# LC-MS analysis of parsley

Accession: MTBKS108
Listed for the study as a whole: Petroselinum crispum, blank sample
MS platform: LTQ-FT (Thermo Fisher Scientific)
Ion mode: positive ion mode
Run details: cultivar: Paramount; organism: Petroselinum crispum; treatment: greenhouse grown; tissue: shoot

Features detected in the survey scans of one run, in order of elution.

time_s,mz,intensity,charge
648,694.6802,6.0e4,1
648,778.6414,4.7e4,1
648,1046.4995,3.9e4,1
648,546.7277,3.6e4,-
648,921.5567,3.4e4,1
648,619.7045,3.3e4,1
648,661.6854,3.1e4,1
648,618.7054,2.9e4,-
648,745.6468,2.8e4,1
648,526.2075,2.8e4,-
648,650.0227,2.7e4,-
650,206.8853,8.6e4,-
650,669.6726,7.7e4,1
650,962.5378,7.0e4,1
650,754.6328,6.6e4,1
650,753.6341,6.5e4,-
650,526.7575,5.8e4,-
650,668.6735,5.8e4,-
650,837.5956,5.7e4,1
650,752.6348,5.5e4,-
650,442.7959,5.3e4,-
650,1048.4976,4.4e4,1
650,584.7119,4.2e4,-
650,585.7110,4.1e4,1
650,862.6026,4.1e4,1
650,882.5729,3.6e4,-
650,798.6113,3.3e4,-
650,612.7167,3.2e4,-
650,829.6080,3.2e4,1
650,274.8733,3.1e4,-
650,660.6866,3.0e4,-
650,630.6889,3.0e4,-
650,787.6278,3.0e4,1
650,714.6498,2.8e4,-
650,871.5891,2.7e4,1
654,714.6313,3.2e4,-
656,800.5720,8.7e4,1
656,843.5522,3.3e4,-
656,700.6367,2.9e4,-
656,633.6479,2.7e4,-
658,716.6102,1.1e5,1
658,382.7631,7.0e4,-
658,636.6264,3.4e4,1
658,590.6686,3.4e4,-
658,591.6675,3.3e4,-
658,532.7137,3.1e4,-
658,448.7525,3.1e4,-
658,675.6287,3.0e4,-
658,649.9951,2.9e4,-
659,554.6441,1.2e5,1
659,638.6056,9.6e4,-
659,722.5668,9.0e4,1
659,470.6827,7.8e4,-
659,808.5262,6.9e4,-
659,432.7268,5.7e4,-
659,640.6035,5.4e4,-
659,298.8018,5.4e4,-
659,890.4901,4.0e4,1
659,976.4492,3.6e4,-
659,258.8478,3.2e4,-
659,472.6808,3.0e4,-
659,635.6274,2.9e4,-
659,678.6069,2.9e4,-
661,466.7247,9.4e4,-
661,806.5287,7.7e4,-
661,212.8423,5.1e4,-
661,594.6458,3.5e4,-
661,720.5878,3.4e4,1
661,974.4510,3.1e4,1
663,634.6471,1.1e5,-
663,884.5332,6.4e4,-
663,886.5313,5.3e4,-
663,616.6753,3.2e4,-
663,759.5903,2.8e4,-
663,480.4417,2.7e4,-
665,630.6700,5.0e4,1
665,629.6710,4.3e4,-
665,970.4920,4.2e4,1
665,650.0032,4.0e4,-
665,672.6504,4.0e4,-
665,274.8729,3.2e4,-
665,613.8928,3.1e4,-
665,736.6662,2.7e4,-
667,714.6317,4.1e4,-
667,756.6119,3.5e4,1
667,798.5934,2.8e4,-
669,780.6396,3.6e4,-
671,696.6785,4.1e4,-
671,526.1892,3.9e4,-
671,581.5740,3.8e4,-
671,862.6026,3.8e4,-
671,420.9102,3.1e4,-
671,504.8717,2.8e4,-
671,480.4348,2.7e4,-
672,610.7188,7.3e4,-
672,584.7119,5.9e4,-
672,612.7166,3.5e4,-
672,864.6009,3.4e4,-
672,710.7501,3.0e4,-
672,787.6279,2.9e4,-
674,711.6533,1.0e5,-
674,627.6914,9.8e4,-
674,964.5364,9.6e4,1
674,668.6736,9.2e4,-
674,795.6145,7.2e4,-
674,879.5765,6.6e4,-
674,694.6806,6.5e4,-
674,837.5955,6.1e4,1
674,778.6416,5.2e4,-
674,619.7045,4.8e4,1
674,922.5546,4.6e4,-
674,921.5561,4.0e4,-
674,703.6668,3.9e4,1
674,878.6737,3.7e4,-
674,661.6856,3.6e4,1
674,794.7118,3.6e4,-
674,963.5363,3.5e4,-
674,745.6471,3.5e4,1
674,946.5650,3.5e4,-
674,528.7556,3.2e4,-
674,755.6326,3.2e4,-
674,1132.4594,3.0e4,1
674,881.5761,3.0e4,-
674,744.6484,3.0e4,-
674,702.6677,2.9e4,-
675,753.6343,1.1e5,-
675,669.6727,9.8e4,1
675,442.7960,6.6e4,-
675,526.7575,6.2e4,-
675,358.8347,6.1e4,-
675,526.1810,4.9e4,-
675,649.9846,4.7e4,-
675,836.5954,4.6e4,-
675,480.4267,3.5e4,-
675,871.5889,3.2e4,-
675,690.6120,3.1e4,-
675,660.6869,2.9e4,-
675,1130.4612,2.8e4,-
677,581.5545,5.9e4,-
677,649.9705,5.0e4,-
677,613.8627,4.3e4,-
677,274.8734,4.1e4,-
677,736.6297,3.7e4,-
679,756.6160,4.9e4,1
679,168.9294,4.7e4,-
679,755.6181,4.0e4,-
679,967.5180,2.8e4,-
681,380.7746,1.3e5,-
681,342.8185,1.3e5,-
681,800.5820,1.0e5,1
681,718.6176,1.0e5,-
681,632.6586,8.9e4,-
681,884.5425,8.7e4,1
681,678.6643,8.6e4,-
681,596.7009,7.2e4,-
681,714.6365,6.7e4,1
681,466.7341,6.5e4,-
681,634.6570,6.4e4,-
681,258.8572,6.1e4,-
681,672.6555,6.1e4,1
681,629.6757,5.7e4,-
681,970.5026,5.7e4,-
681,1054.4643,5.5e4,-
681,684.6299,5.0e4,-
681,382.7723,5.0e4,-
681,548.6971,4.6e4,-
681,680.6619,4.6e4,-
681,840.5767,4.2e4,1
681,168.9301,4.0e4,-
681,1052.4641,3.9e4,-
681,762.6255,3.7e4,-
681,344.8166,3.5e4,-
681,208.8832,3.4e4,-
681,646.6742,3.2e4,-
681,759.6004,3.1e4,-
681,1138.4246,3.1e4,-
681,588.6942,2.9e4,-
681,924.5380,2.8e4,-
681,296.8130,2.8e4,-
681,700.6461,2.7e4,-
683,630.6752,7.6e4,1
683,526.2113,6.1e4,-
683,968.5041,5.7e4,-
683,756.6176,5.3e4,1
683,671.6564,5.0e4,-
683,713.6372,4.1e4,-
683,510.7413,4.1e4,-
683,888.5392,3.3e4,-
683,882.5550,3.3e4,1
683,442.0236,3.0e4,-
683,839.5795,2.8e4,-
683,925.5369,2.8e4,-
685,208.8841,6.1e4,-
685,189.1588,3.4e4,-
687,962.5381,1.0e5,1
687,752.6347,7.2e4,-
687,754.6331,6.6e4,-
687,585.7109,6.3e4,1
687,1046.5000,5.8e4,-
687,189.1597,5.7e4,-
687,462.7662,5.5e4,-
687,690.6328,4.3e4,-
687,1132.4607,3.8e4,-
687,849.9993,3.3e4,-
687,542.7190,3.0e4,-
687,567.8339,2.9e4,-
687,1050.4984,2.8e4,-
689,1048.4978,6.2e4,-
689,546.7278,6.0e4,-
689,882.5736,5.5e4,-
689,168.9300,4.8e4,-
689,613.8949,4.7e4,-
689,480.4442,4.4e4,-
689,552.5062,4.0e4,-
689,706.6388,3.9e4,-
689,707.6389,3.7e4,-
689,621.6780,3.6e4,-
689,801.6855,3.2e4,-
689,874.5616,2.8e4,-
689,1004.5483,2.7e4,-
691,702.6232,1.0e5,-
691,616.6641,1.0e5,-
691,532.7025,1.0e5,-
691,448.7412,9.8e4,-
691,618.6616,9.7e4,-
691,700.6254,9.5e4,-
691,870.5455,9.3e4,-
691,786.5844,8.7e4,-
691,784.5872,8.4e4,-
691,364.7797,7.8e4,-
691,534.7004,7.4e4,-
691,664.6582,5.8e4,-
691,868.5480,5.7e4,-
691,450.7389,5.7e4,-
691,798.6112,5.5e4,-
691,622.6770,5.3e4,1
691,480.4376,4.9e4,-
691,954.5076,4.3e4,-
691,872.5432,4.1e4,-
691,952.5086,4.0e4,-
691,620.6593,4.0e4,-
691,366.7774,4.0e4,-
691,749.6181,3.8e4,1
691,704.6208,3.8e4,-
691,790.6000,3.7e4,-
691,788.5821,3.1e4,-
691,832.5803,3.0e4,-
691,651.7954,3.0e4,-
693,189.1598,9.9e4,-
693,189.1590,6.4e4,-
693,280.8185,5.8e4,-
693,736.6875,4.1e4,-
695,628.7793,6.1e4,-
695,442.0176,3.1e4,-
697,219.0264,4.3e4,-
697,208.9726,4.3e4,-
698,379.9657,1.3e5,-
700,185.0312,5.1e4,-
700,147.0754,3.9e4,-
700,171.0161,3.5e4,-
701,185.0317,1.1e5,-
701,355.0415,1.0e5,-
701,147.0758,9.0e4,-
701,279.1297,5.7e4,-
701,1004.5252,2.9e4,-
703,369.0570,1.3e5,-
703,565.1042,4.5e4,-
703,356.0250,4.2e4,-
705,441.9896,4.5e4,-
705,409.2532,3.8e4,-
706,526.1659,1.3e5,-
706,649.9649,1.2e5,-
706,526.1762,1.1e5,-
706,736.6235,9.4e4,-
706,581.5583,8.9e4,-
706,1104.9155,8.4e4,-
706,480.4127,8.0e4,-
706,552.4744,7.6e4,-
706,527.1481,6.7e4,-
706,441.9807,5.9e4,-
706,381.0250,4.5e4,-
706,623.2393,4.3e4,-
706,356.4434,3.5e4,-
706,184.0730,3.1e4,-
706,243.1833,2.9e4,-
708,614.7408,1.2e5,-
708,517.7178,1.1e5,-
708,962.2463,1.1e5,-
708,747.0894,8.7e4,-
708,561.1962,8.5e4,-
708,481.1345,8.4e4,-
708,675.7508,7.3e4,-
708,690.6112,7.1e4,-
708,552.4949,7.1e4,-
708,736.6500,7.1e4,-
708,756.3400,6.3e4,2
708,841.1270,6.2e4,-
708,674.4837,6.1e4,-
708,849.9724,5.8e4,-
708,658.3174,5.7e4,-
708,613.6919,5.6e4,-
708,610.5673,5.5e4,-
708,966.1223,5.3e4,-
708,293.1410,5.1e4,-
708,482.1017,5.1e4,-
708,564.1440,5.0e4,-
708,519.5871,4.8e4,2
708,751.7726,4.5e4,-
708,409.2478,4.4e4,-
708,517.3460,4.4e4,-
708,294.1420,4.3e4,-
708,564.7198,4.3e4,-
708,479.8510,4.1e4,-
708,789.2615,4.1e4,-
708,356.4518,4.1e4,-
708,381.0323,3.2e4,-
710,964.8269,1.2e5,-
710,750.2052,1.2e5,-
710,516.9739,1.2e5,-
710,967.4215,1.1e5,-
710,649.9907,1.1e5,-
710,581.5664,1.1e5,-
710,612.6470,1.1e5,-
710,959.6793,1.0e5,-
710,560.3224,1.0e5,-
710,519.2123,1.0e5,1
710,677.0227,8.7e4,-
710,562.0731,8.5e4,-
710,1127.6383,8.4e4,-
710,748.6443,8.4e4,-
710,518.8377,8.2e4,-
710,847.0681,7.9e4,-
710,673.2218,7.6e4,-
710,846.0714,7.4e4,-
710,563.8349,6.6e4,-
710,839.1652,6.5e4,-
710,1343.8840,6.2e4,-
710,409.2609,6.1e4,-
710,518.4639,5.7e4,-
710,877.4178,5.6e4,-
710,845.0786,5.5e4,-
710,483.7219,5.3e4,-
710,1348.9218,5.1e4,-
710,559.4508,4.9e4,-
710,840.1454,4.8e4,-
710,1354.0007,4.8e4,-
710,920.8006,4.8e4,-
710,671.9645,4.4e4,-
710,615.7933,4.4e4,-
710,1129.4082,4.2e4,-
710,1118.8712,4.1e4,-
710,611.6056,4.0e4,-
710,450.5055,4.0e4,-
710,561.6345,4.0e4,-
710,516.2320,3.6e4,-
710,480.8129,3.5e4,-
710,480.1712,3.2e4,-
710,517.5943,2.8e4,-
713,613.8954,1.1e5,-
713,480.4452,1.0e5,-
713,1120.6138,1.0e5,-
713,1124.1152,9.7e4,-
713,731.3498,9.1e4,-
713,1122.3620,8.6e4,-
713,1125.8735,7.3e4,-
713,520.7152,6.4e4,-
713,560.7590,4.9e4,-
713,480.4918,4.1e4,-
713,481.7789,4.0e4,-
713,813.2956,4.0e4,-
713,562.5125,3.9e4,-
713,520.3386,3.6e4,2
713,381.0420,3.5e4,-
713,448.2601,3.2e4,-
713,745.5419,3.0e4,-
715,690.6246,1.0e5,-
715,736.6653,9.5e4,-
715,480.4359,9.3e4,-
715,552.4998,7.8e4,-
715,849.9932,6.6e4,-
715,442.0014,6.6e4,-
715,483.0726,5.2e4,-
715,683.3044,5.1e4,2
715,334.8510,4.7e4,-
715,920.8236,4.4e4,-
715,381.0363,3.9e4,-
715,315.7159,3.8e4,-
715,356.4539,3.7e4,-
715,518.0908,3.6e4,-
715,957.1282,3.4e4,-
717,613.8839,1.0e5,-
717,1104.9659,7.5e4,-
717,502.2724,4.7e4,-
717,425.0010,3.5e4,-
718,526.1716,9.1e4,-
718,503.1714,5.7e4,-
718,526.1579,5.3e4,-
718,789.2482,4.0e4,-
718,1178.4286,3.7e4,-
720,581.5606,1.2e5,-
